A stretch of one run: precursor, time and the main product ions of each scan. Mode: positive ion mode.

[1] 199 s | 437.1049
m/z 44.954, I 76
m/z 92.050, I 96
m/z 124.088, I 115
m/z 126.065, I 86
m/z 127.046, I 80
m/z 156.010, I 104
m/z 186.034, I 135
m/z 186.109, I 80
m/z 204.041, I 123
m/z 216.134, I 80
m/z 279.092, I 999
m/z 280.093, I 198
m/z 298.059, I 136
m/z 307.080, I 95
m/z 308.070, I 91
m/z 317.038, I 225
m/z 335.045, I 311
m/z 338.064, I 82
m/z 353.060, I 167
m/z 371.070, I 476
m/z 374.146, I 86
m/z 389.021, I 80

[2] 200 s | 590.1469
m/z 100.984, I 140
m/z 234.185, I 89
m/z 235.092, I 95
m/z 279.091, I 809
m/z 279.237, I 113
m/z 280.094, I 275
m/z 281.096, I 164
m/z 282.111, I 86
m/z 299.059, I 87
m/z 300.773, I 102
m/z 301.069, I 121
m/z 307.084, I 223
m/z 307.121, I 121
m/z 310.111, I 999
m/z 311.112, I 683
m/z 311.204, I 89
m/z 312.348, I 84
m/z 371.078, I 86
m/z 428.167, I 102
m/z 465.090, I 112
m/z 520.071, I 91
m/z 562.928, I 91

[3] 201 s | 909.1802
m/z 230.274, I 54
m/z 279.090, I 203
m/z 301.069, I 134
m/z 302.076, I 75
m/z 371.025, I 77
m/z 371.072, I 71
m/z 373.022, I 53
m/z 474.123, I 59
m/z 522.008, I 54
m/z 595.122, I 166
m/z 596.116, I 81
m/z 597.135, I 63
m/z 597.986, I 56
m/z 613.133, I 999
m/z 614.130, I 245
m/z 615.130, I 83
m/z 616.132, I 83
m/z 631.106, I 173
m/z 631.143, I 239
m/z 632.142, I 99
m/z 633.145, I 75
m/z 653.121, I 64

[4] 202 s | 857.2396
m/z 124.084, I 70
m/z 186.038, I 98
m/z 188.025, I 78
m/z 213.991, I 61
m/z 257.256, I 78
m/z 279.091, I 190
m/z 280.111, I 87
m/z 301.073, I 999
m/z 302.077, I 194
m/z 323.059, I 68
m/z 404.099, I 73
m/z 435.034, I 82
m/z 469.098, I 77
m/z 501.027, I 75
m/z 561.086, I 61
m/z 579.161, I 85
m/z 595.005, I 78
m/z 597.181, I 74
m/z 632.107, I 80
m/z 729.191, I 66
m/z 743.989, I 67
m/z 850.226, I 77

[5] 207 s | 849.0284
m/z 156.014, I 203
m/z 271.033, I 115
m/z 271.069, I 81
m/z 273.031, I 84
m/z 301.074, I 69
m/z 308.987, I 999
m/z 309.033, I 83
m/z 309.991, I 158
m/z 310.987, I 95
m/z 345.995, I 79
m/z 363.006, I 72
m/z 462.000, I 164
m/z 579.005, I 256
m/z 579.407, I 87
m/z 580.008, I 93
m/z 581.097, I 72
m/z 585.006, I 73
m/z 597.014, I 327
m/z 598.016, I 103
m/z 599.004, I 87
m/z 599.997, I 90
m/z 738.354, I 69

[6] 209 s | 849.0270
m/z 240.792, I 126
m/z 271.034, I 838
m/z 273.029, I 165
m/z 293.045, I 100
m/z 301.081, I 112
m/z 308.988, I 999
m/z 309.033, I 102
m/z 309.988, I 180
m/z 310.982, I 207
m/z 312.137, I 122
m/z 330.197, I 108
m/z 457.511, I 104
m/z 579.003, I 245
m/z 579.134, I 142
m/z 580.504, I 136
m/z 580.995, I 118
m/z 585.021, I 96
m/z 597.015, I 289
m/z 598.026, I 164
m/z 599.002, I 265
m/z 602.057, I 96
m/z 605.034, I 138

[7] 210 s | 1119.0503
m/z 152.056, I 50
m/z 271.029, I 202
m/z 293.004, I 99
m/z 314.994, I 108
m/z 333.027, I 50
m/z 565.992, I 57
m/z 576.883, I 52
m/z 579.002, I 760
m/z 579.110, I 127
m/z 580.008, I 292
m/z 581.003, I 185
m/z 582.999, I 101
m/z 594.088, I 59
m/z 597.014, I 999
m/z 598.015, I 258
m/z 599.009, I 393
m/z 600.016, I 77
m/z 673.885, I 50
m/z 849.024, I 132
m/z 850.029, I 121
m/z 851.021, I 89
m/z 974.452, I 51

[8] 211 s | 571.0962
m/z 86.057, I 173
m/z 87.104, I 231
m/z 122.106, I 219
m/z 134.954, I 188
m/z 156.008, I 179
m/z 160.079, I 170
m/z 227.996, I 161
m/z 247.026, I 179
m/z 273.030, I 197
m/z 295.949, I 182
m/z 297.726, I 213
m/z 301.073, I 999
m/z 301.140, I 185
m/z 302.069, I 249
m/z 303.071, I 355
m/z 344.995, I 185
m/z 392.960, I 161
m/z 422.505, I 164
m/z 442.971, I 167
m/z 461.005, I 158
m/z 508.902, I 161
m/z 529.003, I 164

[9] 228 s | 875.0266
m/z 285.021, I 84
m/z 287.018, I 44
m/z 307.004, I 999
m/z 308.004, I 219
m/z 309.000, I 281
m/z 310.000, I 41
m/z 325.012, I 54
m/z 327.010, I 37
m/z 625.001, I 34
m/z 626.995, I 43

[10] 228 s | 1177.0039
m/z 156.013, I 142
m/z 285.018, I 259
m/z 287.013, I 140
m/z 307.003, I 205
m/z 308.007, I 282
m/z 328.988, I 133
m/z 498.157, I 156
m/z 533.874, I 129
m/z 606.058, I 196
m/z 606.980, I 304
m/z 607.990, I 174
m/z 608.974, I 302
m/z 609.979, I 129
m/z 624.990, I 999
m/z 625.993, I 205
m/z 626.990, I 453
m/z 628.978, I 210
m/z 629.990, I 176
m/z 706.461, I 156
m/z 835.884, I 124
m/z 890.999, I 124
m/z 1040.396, I 122

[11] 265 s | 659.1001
m/z 201.127, I 87
m/z 276.995, I 91
m/z 287.315, I 93
m/z 291.220, I 80
m/z 311.082, I 163
m/z 333.063, I 171
m/z 349.036, I 999
m/z 349.235, I 111
m/z 350.039, I 97
m/z 350.894, I 80
m/z 351.033, I 109
m/z 352.037, I 95
m/z 355.043, I 87
m/z 367.043, I 87
m/z 385.054, I 346
m/z 389.044, I 74
m/z 410.093, I 87
m/z 451.383, I 99
m/z 455.094, I 128
m/z 485.030, I 78
m/z 506.133, I 91
m/z 551.044, I 78

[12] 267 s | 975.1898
m/z 311.082, I 51
m/z 333.064, I 132
m/z 334.067, I 30
m/z 355.044, I 999
m/z 356.048, I 220
m/z 357.043, I 77
m/z 659.097, I 50
m/z 660.104, I 32
m/z 661.100, I 77
m/z 663.100, I 34
m/z 665.115, I 37

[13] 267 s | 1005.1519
m/z 311.086, I 39
m/z 312.084, I 38
m/z 333.062, I 129
m/z 334.061, I 30
m/z 403.014, I 71
m/z 526.103, I 30
m/z 659.103, I 999
m/z 660.104, I 337
m/z 661.102, I 140
m/z 662.110, I 36
m/z 663.094, I 63
m/z 681.074, I 34
m/z 695.078, I 52
m/z 696.078, I 36
m/z 697.063, I 67
m/z 698.050, I 46

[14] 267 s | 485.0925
m/z 155.069, I 79
m/z 156.010, I 280
m/z 156.076, I 308
m/z 156.103, I 79
m/z 157.080, I 100
m/z 178.129, I 99
m/z 218.016, I 107
m/z 245.100, I 137
m/z 306.102, I 82
m/z 311.080, I 999
m/z 312.083, I 170
m/z 314.072, I 86
m/z 330.052, I 193
m/z 339.060, I 114
m/z 349.047, I 131
m/z 367.037, I 153
m/z 370.034, I 90
m/z 385.048, I 809
m/z 385.105, I 148
m/z 386.037, I 107
m/z 389.040, I 89
m/z 443.065, I 94

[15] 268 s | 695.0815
m/z 219.075, I 155
m/z 292.148, I 134
m/z 311.081, I 199
m/z 367.040, I 280
m/z 383.322, I 116
m/z 385.050, I 345
m/z 385.138, I 177
m/z 386.046, I 267
m/z 405.006, I 121
m/z 441.088, I 119
m/z 459.078, I 119
m/z 498.503, I 128
m/z 508.118, I 146
m/z 513.068, I 166
m/z 513.577, I 114
m/z 514.061, I 139
m/z 586.036, I 128
m/z 659.100, I 999
m/z 660.103, I 150
m/z 661.095, I 175
m/z 662.114, I 116
m/z 681.087, I 121

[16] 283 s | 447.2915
m/z 161.953, I 134
m/z 190.950, I 83
m/z 205.966, I 98
m/z 211.032, I 107
m/z 229.011, I 94
m/z 232.863, I 104
m/z 241.147, I 77
m/z 251.999, I 89
m/z 258.877, I 89
m/z 265.087, I 85
m/z 293.958, I 83
m/z 294.189, I 92
m/z 306.905, I 96
m/z 312.949, I 85
m/z 316.984, I 117
m/z 325.883, I 87
m/z 338.985, I 122
m/z 340.197, I 77
m/z 377.119, I 81
m/z 384.439, I 107
m/z 389.267, I 77
m/z 447.291, I 999

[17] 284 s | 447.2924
m/z 100.952, I 91
m/z 115.037, I 89
m/z 159.079, I 92
m/z 197.997, I 82
m/z 226.827, I 92
m/z 234.008, I 121
m/z 243.136, I 136
m/z 254.939, I 95
m/z 255.050, I 99
m/z 257.067, I 79
m/z 262.933, I 94
m/z 288.848, I 89
m/z 301.265, I 82
m/z 309.107, I 89
m/z 319.168, I 94
m/z 325.012, I 84
m/z 332.016, I 94
m/z 338.206, I 91
m/z 372.935, I 87
m/z 389.256, I 102
m/z 404.965, I 120
m/z 447.292, I 999

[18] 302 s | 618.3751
m/z 107.032, I 162
m/z 135.000, I 135
m/z 174.882, I 105
m/z 179.092, I 185
m/z 187.002, I 105
m/z 190.802, I 130
m/z 224.995, I 171
m/z 278.189, I 999
m/z 278.960, I 135
m/z 279.193, I 456
m/z 353.031, I 125
m/z 383.123, I 146
m/z 393.676, I 114
m/z 403.970, I 105
m/z 416.791, I 112
m/z 418.961, I 180
m/z 460.867, I 157
m/z 483.456, I 128
m/z 495.303, I 114
m/z 515.239, I 114
m/z 603.085, I 125
m/z 616.175, I 155

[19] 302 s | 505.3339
m/z 131.002, I 82
m/z 169.007, I 82
m/z 196.980, I 99
m/z 234.008, I 87
m/z 239.129, I 76
m/z 248.985, I 120
m/z 261.973, I 84
m/z 263.949, I 93
m/z 279.193, I 103
m/z 296.862, I 85
m/z 312.362, I 60
m/z 327.885, I 107
m/z 337.216, I 71
m/z 342.007, I 57
m/z 348.987, I 68
m/z 375.065, I 54
m/z 414.938, I 63
m/z 440.227, I 51
m/z 443.026, I 66
m/z 443.306, I 60
m/z 447.031, I 71
m/z 505.333, I 999

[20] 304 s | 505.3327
m/z 129.914, I 106
m/z 151.980, I 97
m/z 216.031, I 97
m/z 225.974, I 87
m/z 233.121, I 79
m/z 244.921, I 69
m/z 247.954, I 111
m/z 251.022, I 97
m/z 259.098, I 70
m/z 276.159, I 94
m/z 279.193, I 67
m/z 297.115, I 82
m/z 299.797, I 72
m/z 324.843, I 85
m/z 339.201, I 75
m/z 341.019, I 78
m/z 379.993, I 76
m/z 401.030, I 88
m/z 415.145, I 82
m/z 448.225, I 79
m/z 480.771, I 94
m/z 505.336, I 999

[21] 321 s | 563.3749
m/z 96.924, I 81
m/z 108.057, I 88
m/z 130.997, I 108
m/z 180.989, I 74
m/z 221.038, I 98
m/z 239.040, I 78
m/z 257.010, I 95
m/z 284.938, I 90
m/z 296.146, I 88
m/z 341.177, I 110
m/z 346.932, I 76
m/z 388.969, I 76
m/z 411.931, I 81
m/z 420.912, I 76
m/z 423.805, I 74
m/z 432.223, I 103
m/z 437.225, I 71
m/z 440.678, I 132
m/z 454.264, I 81
m/z 474.906, I 120
m/z 479.221, I 78
m/z 563.375, I 999

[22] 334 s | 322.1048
m/z 61.917, I 91
m/z 112.988, I 42
m/z 120.093, I 53
m/z 120.964, I 83
m/z 125.044, I 57
m/z 151.016, I 87
m/z 159.006, I 36
m/z 169.090, I 70
m/z 176.902, I 49
m/z 190.942, I 34
m/z 220.052, I 79
m/z 240.801, I 32
m/z 242.934, I 48
m/z 244.097, I 43
m/z 259.242, I 57
m/z 268.095, I 39
m/z 279.751, I 37
m/z 279.797, I 69
m/z 292.083, I 70
m/z 299.044, I 40
m/z 322.105, I 999

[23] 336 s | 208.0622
m/z 105.069, I 734
m/z 136.929, I 493
m/z 145.102, I 662
m/z 146.074, I 674
m/z 149.073, I 638
m/z 154.075, I 518
m/z 184.113, I 541
m/z 184.158, I 999
m/z 196.112, I 638

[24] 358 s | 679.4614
m/z 83.047, I 68
m/z 125.036, I 117
m/z 200.100, I 75
m/z 254.153, I 95
m/z 286.111, I 97
m/z 287.121, I 73
m/z 332.118, I 79
m/z 336.118, I 224
m/z 337.122, I 119
m/z 338.122, I 79
m/z 375.909, I 82
m/z 441.034, I 84
m/z 459.235, I 73
m/z 471.240, I 73
m/z 476.858, I 72
m/z 497.124, I 68
m/z 522.908, I 77
m/z 590.543, I 69
m/z 626.204, I 80
m/z 654.390, I 70
m/z 676.527, I 86
m/z 679.462, I 999

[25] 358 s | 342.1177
m/z 212.106, I 87
m/z 260.050, I 59
m/z 262.279, I 55
m/z 268.097, I 999
m/z 269.100, I 177
m/z 288.028, I 66
m/z 292.094, I 59
m/z 298.080, I 102
m/z 305.082, I 162
m/z 314.085, I 261
m/z 315.083, I 55
m/z 316.086, I 101
m/z 319.095, I 129
m/z 327.076, I 55
m/z 328.101, I 508
m/z 329.110, I 58
m/z 333.110, I 258
m/z 334.094, I 155
m/z 334.126, I 56
m/z 335.098, I 67
m/z 338.057, I 73
m/z 342.114, I 414

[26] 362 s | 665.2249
m/z 268.092, I 41
m/z 352.095, I 999
m/z 353.098, I 174
m/z 354.092, I 137

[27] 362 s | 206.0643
m/z 73.076, I 236
m/z 93.073, I 339
m/z 105.002, I 245
m/z 168.078, I 283
m/z 182.100, I 259
m/z 184.112, I 999
m/z 185.117, I 250
m/z 186.114, I 108
m/z 196.105, I 217

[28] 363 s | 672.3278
m/z 268.097, I 999
m/z 269.100, I 149
m/z 270.106, I 59
m/z 286.109, I 67
m/z 314.138, I 761
m/z 315.141, I 209

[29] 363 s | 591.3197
m/z 91.057, I 68
m/z 105.071, I 69
m/z 117.072, I 160
m/z 205.091, I 81
m/z 221.192, I 92
m/z 233.133, I 192
m/z 233.172, I 220
m/z 234.128, I 99
m/z 268.095, I 90
m/z 278.191, I 999
m/z 279.195, I 447
m/z 280.210, I 84
m/z 281.156, I 71
m/z 314.128, I 75
m/z 336.120, I 146
m/z 342.118, I 80
m/z 388.072, I 90
m/z 404.670, I 71
m/z 406.069, I 80
m/z 408.176, I 68
m/z 439.040, I 68
m/z 464.039, I 71

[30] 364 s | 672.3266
m/z 111.977, I 32
m/z 268.097, I 999
m/z 269.100, I 254
m/z 286.106, I 68
m/z 287.134, I 30
m/z 314.137, I 836
m/z 315.138, I 198
m/z 336.119, I 64
m/z 342.114, I 36
m/z 388.072, I 38

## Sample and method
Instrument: maXis
Method: C18 reverse phase, ESI positive, maXis impact HD
Run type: pooled QC
Data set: GF vs. SPF Mouse Duodenum
